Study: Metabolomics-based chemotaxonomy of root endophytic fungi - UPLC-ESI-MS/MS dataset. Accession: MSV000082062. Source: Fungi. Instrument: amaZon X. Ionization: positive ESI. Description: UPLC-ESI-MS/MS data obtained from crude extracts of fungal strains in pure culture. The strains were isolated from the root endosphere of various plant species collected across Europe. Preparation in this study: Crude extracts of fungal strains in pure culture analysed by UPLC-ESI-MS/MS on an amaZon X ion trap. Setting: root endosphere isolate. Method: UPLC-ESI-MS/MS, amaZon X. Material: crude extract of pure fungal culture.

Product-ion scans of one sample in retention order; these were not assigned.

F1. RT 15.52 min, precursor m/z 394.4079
mz,intensity
134.1290,15
171.1140,4
173.0502,3
199.1001,8
200.1247,4
209.1447,4
211.1226,10
213.0885,6
225.2368,3
227.0812,4
239.2010,3
249.1284,3
251.1973,9
252.2037,3
253.1524,5
265.1567,7
267.1489,18
268.1463,100
269.1364,57
270.1692,8
283.1750,4
309.1716,7
322.2218,4
323.2137,9
335.2428,18
336.2351,5
375.3091,8

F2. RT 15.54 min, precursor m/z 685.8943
mz,intensity
196.0797,11
197.1292,3
214.0603,6
405.2413,6
427.3280,6
429.0906,5
444.6794,4
511.2094,3
514.3024,6
515.4509,6
528.1410,4
559.3182,3
562.3658,4
569.2950,6
578.1785,3
599.2226,5
600.2949,7
611.3723,6
616.4731,8
640.2910,100
641.3210,26
642.2603,4
654.1238,4
666.2407,6
667.3299,3
668.3694,40
669.2242,15
670.4282,4

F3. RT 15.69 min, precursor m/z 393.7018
mz,intensity
134.0981,12
173.0808,20
187.0289,8
193.0527,8
195.0899,8
211.1116,10
213.2257,13
223.0282,8
249.0195,7
251.0893,13
253.2645,10
267.1693,31
268.1444,100
269.1589,34
279.0585,12
281.1630,8
305.2540,8
309.1981,12
313.2403,8
323.0680,8
335.2811,16
337.2080,31
348.2086,14
349.1825,14
366.2420,7
375.2392,15
376.1889,8
377.2614,17

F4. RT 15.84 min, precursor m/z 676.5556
mz,intensity
218.0557,11
232.1267,6
336.1532,38
337.1700,10
350.1819,53
351.1132,23
352.1486,7
354.2202,8
368.1247,5
449.2506,8
450.1880,4
463.1876,19
464.1987,8
502.2818,3
549.2883,9
563.2595,100
564.2487,22
565.2117,5
585.3247,4
631.3174,11
639.3512,4
641.1265,3
657.2202,4

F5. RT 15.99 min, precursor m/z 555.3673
mz,intensity
176.9975,5
237.1207,5
239.0849,5
275.0788,7
283.1388,9
291.1467,4
327.1683,8
340.2718,6
370.9834,7
371.1830,9
379.2028,12
422.7406,7
427.0862,7
461.3228,9
462.2261,7
473.4066,4
493.2544,8
509.2115,5
511.1208,7
513.0577,7
514.5038,7
519.4398,100
520.3257,17
521.4882,10
536.7863,10
537.2977,4
538.2251,7
539.3296,6

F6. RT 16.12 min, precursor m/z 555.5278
mz,intensity
461.3739,20
462.4078,5
511.1957,4
519.3914,100
520.3842,35
521.4443,4

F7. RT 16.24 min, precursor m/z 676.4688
mz,intensity
218.0486,8
232.0967,4
336.1262,42
337.1172,6
338.2042,3
350.1840,74
351.1313,12
354.0728,5
368.1745,5
402.1160,3
449.1874,15
449.2964,4
450.1811,4
463.2433,22
464.2747,5
477.2387,5
531.7097,5
549.2778,10
563.2562,100
564.2675,24
565.2136,10
613.4695,4
614.1405,3
631.3831,10
632.3320,5
641.2180,4
657.2153,7

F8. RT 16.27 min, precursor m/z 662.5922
mz,intensity
218.0282,12
336.1106,79
337.2028,15
354.1012,6
449.1872,23
450.2552,8
467.2127,3
495.2361,4
549.2429,100
550.2314,26
551.2071,6

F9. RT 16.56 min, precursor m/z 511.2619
mz,intensity
142.8969,11
181.1158,12
246.1233,11
256.1146,22
256.3111,20
283.1249,100
327.1799,95
341.7582,12
349.0540,11
375.9280,12
377.1407,11
378.9280,13
387.1494,15
390.0784,15
405.1972,14
415.2336,14
429.2719,14
430.3658,12
443.1886,12
449.1593,12
465.1976,16
467.1874,49
476.0627,18
482.4798,13
493.2161,18
494.1551,17
494.4903,12
495.3080,24

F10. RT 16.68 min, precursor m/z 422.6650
mz,intensity
134.1179,20
148.1004,11
162.1374,6
195.1244,4
296.1803,6
322.2318,8
336.2640,100
337.2407,43
338.3053,7
350.2905,12
351.2586,8
377.1330,3

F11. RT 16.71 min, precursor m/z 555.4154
mz,intensity
177.1046,31
178.2095,16
199.1450,38
213.0218,18
239.0860,28
283.1891,23
311.2435,34
327.1884,100
344.1156,34
355.0845,16
371.1466,64
372.1997,33
386.2108,20
417.1496,20
462.1155,32
467.2055,37
475.9015,19
485.1506,17
489.1157,29
498.1173,21
510.1773,17
511.2199,73
518.2657,18
519.3698,49
536.4596,27
537.2143,23
538.3232,25
539.0842,33

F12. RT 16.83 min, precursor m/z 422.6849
mz,intensity
134.1024,15
148.1105,8
195.0769,5
322.2143,9
323.2347,4
336.2298,100
337.2385,31
338.2225,6
350.3204,10
351.2416,8

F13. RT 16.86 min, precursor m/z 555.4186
mz,intensity
177.1169,32
239.1037,22
257.1157,19
272.2278,25
273.0529,19
283.2372,21
303.1780,18
311.2830,31
327.0970,68
350.1782,26
370.8193,21
371.1751,100
381.2398,20
388.1583,37
404.1272,19
493.1288,18
495.2730,17
498.1474,21
507.9278,17
508.4350,33
510.1782,25
511.1472,62
536.2458,27
537.3258,21
538.2546,19
539.3024,53
545.9299,17
547.6520,19

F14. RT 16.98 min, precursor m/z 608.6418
mz,intensity
227.0534,16
249.2542,22
268.9527,37
286.1791,14
299.0853,14
324.1794,16
345.0844,24
355.0236,100
368.2422,11
411.1154,20
448.1161,15
491.1784,12
495.1795,27
519.3436,41
522.8344,17
529.4459,38
533.3735,14
534.5188,22
535.1199,12
539.9620,18
547.4410,35
552.2310,25
562.1512,27
563.2411,12
589.3234,95
590.4670,36
591.9906,20
598.2096,12

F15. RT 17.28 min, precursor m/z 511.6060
mz,intensity
177.0531,13
256.2440,25
267.0959,18
283.1446,100
284.2605,35
287.2717,11
327.1700,74
350.0569,13
361.1610,16
375.1780,11
377.3250,12
388.0042,19
389.0816,17
405.0774,17
441.1884,13
465.1911,27
465.4019,12
467.1185,30
467.2927,62
476.1958,11
477.4906,14
492.3031,11
493.0587,12
494.0843,24
494.4328,43
494.7555,20
495.1125,15
496.2859,12

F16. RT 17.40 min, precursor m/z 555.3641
mz,intensity
177.0375,17
184.8655,17
193.8351,17
199.0173,38
272.3344,22
276.0531,23
302.9871,18
315.2403,21
327.1420,76
328.0844,44
333.2092,17
361.4279,17
368.9905,18
371.1653,60
386.1779,25
405.1849,24
421.1155,18
423.0852,18
469.1486,41
497.3970,18
509.8041,20
510.1027,47
511.2335,100
521.3962,22
524.4321,22
537.3044,17
538.3839,28
539.4573,51

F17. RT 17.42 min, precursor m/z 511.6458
mz,intensity
177.1556,19
228.0858,25
239.1149,28
283.1779,100
284.2131,27
311.2954,21
327.1573,69
359.0845,16
390.0237,28
393.2718,22
405.2421,17
406.0847,23
411.1469,17
423.2407,18
437.1780,18
441.9908,50
447.1161,17
449.0173,16
465.2665,19
466.3499,25
467.1664,46
472.0553,16
476.1490,24
490.2718,17
494.1814,30
494.7112,19
495.3680,21
496.1052,21

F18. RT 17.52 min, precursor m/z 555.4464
mz,intensity
177.1604,30
214.9905,45
244.1469,37
270.2471,44
277.2529,40
289.2405,32
327.1081,40
329.2418,31
371.1280,89
410.3972,35
466.2094,33
475.3656,26
478.8066,43
481.1469,28
483.0878,35
486.3658,45
491.2149,25
507.9967,27
509.2667,63
511.2274,39
516.3979,24
520.4928,24
521.3516,100
526.4283,23
535.3652,40
537.4193,57
538.5245,37
539.2290,64

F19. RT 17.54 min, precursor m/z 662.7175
mz,intensity
218.0674,15
327.9907,4
336.1093,81
337.1465,22
354.1408,7
449.2153,24
450.2695,7
467.1628,5
481.2245,4
495.2516,24
543.3231,6
549.2437,100
550.2380,23
551.2903,26
552.3639,3
607.3273,14
660.0993,4

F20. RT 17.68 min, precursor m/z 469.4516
mz,intensity
300.2650,40
300.7919,26
327.1576,21
328.1978,18
328.7222,16
329.2213,21
335.1403,14
336.1895,16
337.1877,40
339.1370,100
340.1578,19
341.1666,41
378.2310,15
385.2224,17
386.1919,16
399.1817,18
399.8204,15
406.2509,36
413.2672,35
420.2625,22
427.2126,21
433.2402,15
433.7603,25
434.2689,27
435.2616,20
441.2779,15
442.3345,17
467.1835,65

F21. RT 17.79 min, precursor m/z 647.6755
mz,intensity
235.0367,9
273.1147,3
291.0882,14
292.0835,4
329.1558,15
330.1227,4
347.1412,17
367.1074,4
385.1906,41
386.1902,8
403.2342,5
423.1697,4
424.1755,6
441.2713,100
442.2738,27
479.2191,4
535.2899,6
557.3167,8
585.3337,6
591.3314,50
592.3343,25
601.3466,5
603.2839,30
604.3231,9
619.2228,4
629.2668,18
630.2364,7
643.2784,6

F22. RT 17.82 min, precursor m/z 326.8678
mz,intensity
146.9282,5
186.1844,100
187.2257,18
194.9970,6
198.9579,6
205.1471,6
211.0353,9
227.0842,5
229.1163,5
229.9906,7
251.2759,6
257.0139,10
259.2717,5
263.0458,14
264.0860,7
265.1784,10
271.1877,10
283.1413,6
283.7711,5
286.0684,14
292.0623,12
293.0638,8
299.1142,6
300.0255,6
301.7614,6
304.0951,5
306.0785,12
307.1882,6

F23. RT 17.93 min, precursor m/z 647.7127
mz,intensity
235.0160,10
273.1396,4
291.0817,11
329.1482,15
330.0915,4
347.1290,14
385.2505,38
386.1070,5
403.1700,5
441.2887,100
442.3387,21
500.2899,3
535.3353,8
557.2833,8
558.2866,5
568.0852,3
575.2739,4
585.2751,5
591.3386,46
592.3527,15
593.3405,6
601.1960,4
603.2460,20
604.2761,9
619.3903,5
629.2842,17
630.3484,10

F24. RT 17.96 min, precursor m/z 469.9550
mz,intensity
247.1396,23
300.2170,37
327.1446,29
328.1760,43
329.1832,33
329.6672,30
337.1583,36
339.1368,100
340.0796,30
341.1294,38
343.1512,24
385.2404,25
386.1960,28
392.2567,27
393.1654,24
405.2736,22
406.2464,28
407.1712,26
413.2394,36
413.8274,23
419.7624,28
426.1470,23
427.2631,31
434.2634,43
434.7953,26
441.2514,44
445.4996,24
468.1864,21

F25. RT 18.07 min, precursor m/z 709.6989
mz,intensity
387.1277,3
447.0487,3
449.0132,3
487.1250,4
521.2889,4
571.1389,4
597.1322,3
607.3497,8
619.3517,5
631.3487,4
639.3470,4
653.2819,15
654.2766,10
655.1935,8
662.3328,5
663.2988,22
663.5231,10
664.3361,28
693.2844,100
694.2665,46
695.3210,55

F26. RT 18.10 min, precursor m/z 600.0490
mz,intensity
263.1822,37
265.2236,62
301.3343,76
322.3672,53
344.4012,77
420.3031,63
430.9599,36
440.2093,46
455.2721,47
477.2742,37
497.3043,68
507.9921,49
525.4998,62
526.3757,48
527.4047,77
543.3994,100
544.6805,37
553.1156,69
556.4800,38
557.0844,35
575.4606,59
578.0548,41
580.2078,36
580.6761,35
581.2938,68
582.5806,62
584.1456,34
586.4161,57

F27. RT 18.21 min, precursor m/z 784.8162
mz,intensity
262.0669,71
337.0844,44
489.2718,34
504.0843,36
529.4479,53
599.4863,74
604.0532,44
620.3128,53
626.7409,52
685.4825,52
703.0684,54
706.1470,38
729.7412,37
737.8859,53
738.7463,48
738.9902,36
739.4022,40
741.7605,34
743.3569,100
743.9680,36
760.5229,56
761.0232,49
762.5223,37
765.5131,73
766.3660,37
767.5613,38
773.4174,59
781.5219,35

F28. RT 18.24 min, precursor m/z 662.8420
mz,intensity
218.0880,13
236.1959,9
336.1394,88
337.1143,11
354.2142,5
355.0982,5
415.1470,5
449.1878,31
475.1386,6
495.2397,48
496.2542,37
549.2446,100
550.2451,19
551.2318,88
552.2634,34
589.6440,5
607.3481,68
608.3516,7
611.4499,5
616.2220,6
620.2732,5
628.1483,7
641.6352,6
647.3032,13
657.5889,7
658.3881,7
659.4010,5
659.8384,7

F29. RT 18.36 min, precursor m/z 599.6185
mz,intensity
259.2093,25
332.1047,34
334.1888,31
438.1784,38
440.9648,43
445.2093,27
494.1155,32
500.2094,27
518.0668,50
520.2401,74
525.4282,48
529.4955,33
529.7183,54
535.3479,53
537.2704,80
538.0536,26
540.1158,71
544.4467,39
546.0845,31
555.1987,100
557.0806,32
558.4905,35
570.1467,28
579.7095,41
582.5117,26
589.3287,36
594.4592,56
597.3837,31

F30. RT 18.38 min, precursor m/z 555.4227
mz,intensity
329.8345,27
407.6783,63
421.1810,50
426.9905,54
438.1495,34
447.1154,29
449.1484,29
455.1844,100
459.0844,38
473.9930,32
476.2416,32
478.1403,28
491.1218,59
496.0865,60
496.9993,41
497.7675,27
510.2944,52
511.7405,26
516.7112,45
518.4382,40
519.0789,32
522.9322,41
526.9308,58
527.2363,43
529.2444,34
529.5632,25
530.7045,42
532.7314,56

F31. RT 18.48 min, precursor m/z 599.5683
mz,intensity
243.7723,62
249.0531,36
262.0536,36
318.9282,39
354.1155,40
359.2093,46
361.2863,94
430.7993,35
433.7404,37
449.0896,47
499.8369,35
518.4962,41
525.4635,93
525.7722,70
526.3376,48
527.3769,37
538.9279,45
539.7095,73
541.9280,89
543.3152,57
552.7588,41
553.8045,66
555.1298,93
557.7354,70
578.5736,53
580.3031,40
581.3820,100
583.2351,50

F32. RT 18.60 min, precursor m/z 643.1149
mz,intensity
196.1556,43
214.0533,30
215.1555,29
272.9592,34
337.9594,28
371.2646,30
428.1623,37
444.5052,33
502.5547,26
504.8972,28
506.3675,27
511.3486,51
528.2698,23
537.3038,54
544.5260,23
572.1428,32
584.9172,32
587.1525,24
591.2428,22
599.2734,30
600.2495,21
605.2822,66
607.6783,23
624.2295,42
625.2996,100
625.8983,45
632.4905,40
641.1923,53

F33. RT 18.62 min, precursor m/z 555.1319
mz,intensity
311.0325,38
361.9124,42
362.7770,28
380.1784,31
433.1716,49
434.1488,51
444.3342,26
454.0014,25
455.1678,100
456.1761,81
458.4559,26
464.3971,35
467.2325,32
475.9952,27
481.2973,27
491.7106,36
492.1796,32
494.8831,38
497.2491,59
497.9292,25
500.0249,25
506.7104,32
509.7602,31
511.1998,33
530.6747,45
533.8038,34
535.7504,45
539.1339,38

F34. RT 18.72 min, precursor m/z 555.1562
mz,intensity
299.0219,36
344.0535,36
361.9889,40
362.9001,79
405.1155,36
414.1942,37
433.2116,36
444.8344,35
455.2265,100
456.1088,26
474.1157,51
474.7087,44
476.3033,27
489.8992,35
493.1466,34
493.7668,35
496.8031,43
500.1468,32
502.3957,35
510.3988,27
514.7715,25
519.6055,46
520.2408,52
533.2098,31
534.5845,38
535.2101,39
539.0533,39
552.5935,27

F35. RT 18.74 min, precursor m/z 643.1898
mz,intensity
196.1653,99
197.1566,38
215.0733,87
477.0531,52
489.8341,40
513.0530,27
528.2090,33
529.2410,29
542.6172,25
545.5536,29
549.8969,26
551.2753,32
552.2899,29
579.5846,38
591.6498,37
593.7094,63
599.2362,100
601.0201,39
601.9413,45
604.3253,28
612.5845,33
614.8969,54
619.4103,33
619.9915,49
622.9106,37
624.1617,34
624.9604,44
627.2584,51

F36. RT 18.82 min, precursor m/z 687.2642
mz,intensity
348.0219,10
361.9289,7
433.1156,9
436.2723,7
447.1469,13
469.0219,10
535.6801,10
560.1788,10
586.4905,8
593.9281,9
596.5842,7
596.9932,7
597.5070,8
598.9595,9
611.5840,11
612.8035,10
625.2734,14
627.1235,10
640.2822,19
641.9808,8
649.2413,8
654.7398,9
658.9948,16
668.3994,100
669.2402,22
670.4252,12
681.7393,12
685.2543,14

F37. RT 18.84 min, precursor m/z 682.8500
mz,intensity
210.0937,14
210.2238,4
274.9905,4
283.2584,3
458.2775,4
537.8347,6
569.2109,7
569.3376,4
607.3967,3
617.6167,3
619.6788,7
621.2264,4
625.3099,5
630.7724,4
654.5240,5
655.9974,3
664.7253,4
664.9627,11
665.3023,100
666.2546,55
667.2693,8

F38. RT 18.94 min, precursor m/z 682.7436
mz,intensity
210.0763,14
228.1226,9
471.0528,3
472.9987,4
533.2760,3
570.2799,4
577.1782,3
577.5776,4
647.0251,5
648.2468,5
654.2825,4
665.2983,100
666.2992,26
667.2500,16
672.9863,4

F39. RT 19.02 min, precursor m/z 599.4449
mz,intensity
272.0531,41
287.1092,35
405.0529,25
449.0715,45
450.8348,28
500.3709,23
509.0877,50
521.6782,26
526.1898,100
534.6239,40
538.5580,25
539.0857,32
553.8163,25
553.9905,30
555.1797,23
555.4178,27
557.1469,22
558.1758,30
570.2476,44
574.3765,26
574.7736,46
575.3973,48
577.4841,24
579.6782,37
580.2163,26
581.1616,22
582.5530,25
594.9282,27

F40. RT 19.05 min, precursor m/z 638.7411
mz,intensity
181.0516,5
186.0035,23
196.0989,100
214.0860,47
268.0531,30
283.1785,12
313.9725,7
332.1467,9
412.8717,9
414.2704,4
427.2883,28
526.9597,7
527.1931,17
540.4904,18
601.2385,4
612.1172,18
612.3060,30
621.2499,94
622.3386,8
623.1780,17

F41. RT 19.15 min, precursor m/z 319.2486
mz,intensity
109.0527,7
111.1468,3
175.0453,5
184.9621,4
187.9907,9
204.9350,17
215.1275,25
217.0225,14
229.9906,13
231.0399,52
242.0220,6
245.0529,5
246.9593,7
249.0905,28
253.1470,3
255.0623,16
257.0455,11
265.0404,4
267.0062,33
276.8968,12
277.1877,6
283.0718,74
284.1215,14
287.0846,5
299.2256,13
301.1298,100
302.1380,26
307.0217,4

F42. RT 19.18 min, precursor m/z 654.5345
mz,intensity
186.1153,10
196.2012,100
197.1481,9
210.1501,76
211.0830,8
214.0057,34
228.0303,18
228.2117,23
229.1156,25
296.2092,12
426.9584,6
427.2061,33
430.9908,15
441.2816,21
442.1152,13
445.0521,9
445.4600,32
528.2084,6
531.3844,23
541.1954,80
542.2618,17
543.1461,5
562.5225,15
567.5942,24
626.1829,29
626.4903,62
627.1467,15
635.0529,22

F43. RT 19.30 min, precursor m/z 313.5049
mz,intensity
109.0840,50
123.0238,100
135.0525,13
156.9866,4
172.2086,21
227.2407,19
238.2082,6
256.7406,12
257.0563,24
257.8956,9
262.0215,11
284.2407,27
294.8015,8
296.2823,44

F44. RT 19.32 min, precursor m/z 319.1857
mz,intensity
177.0527,6
180.9589,9
186.9432,21
188.9923,10
193.0532,8
200.9589,4
203.0515,4
214.8358,8
216.9991,7
221.0218,6
231.0305,36
231.8805,14
243.0846,5
248.9455,5
254.9834,9
257.0365,9
258.0531,12
265.1671,13
267.0061,24
269.1154,6
275.1412,9
283.0607,91
284.1272,10
299.1210,6
300.1252,8
301.1637,100
301.8701,6
302.0543,23
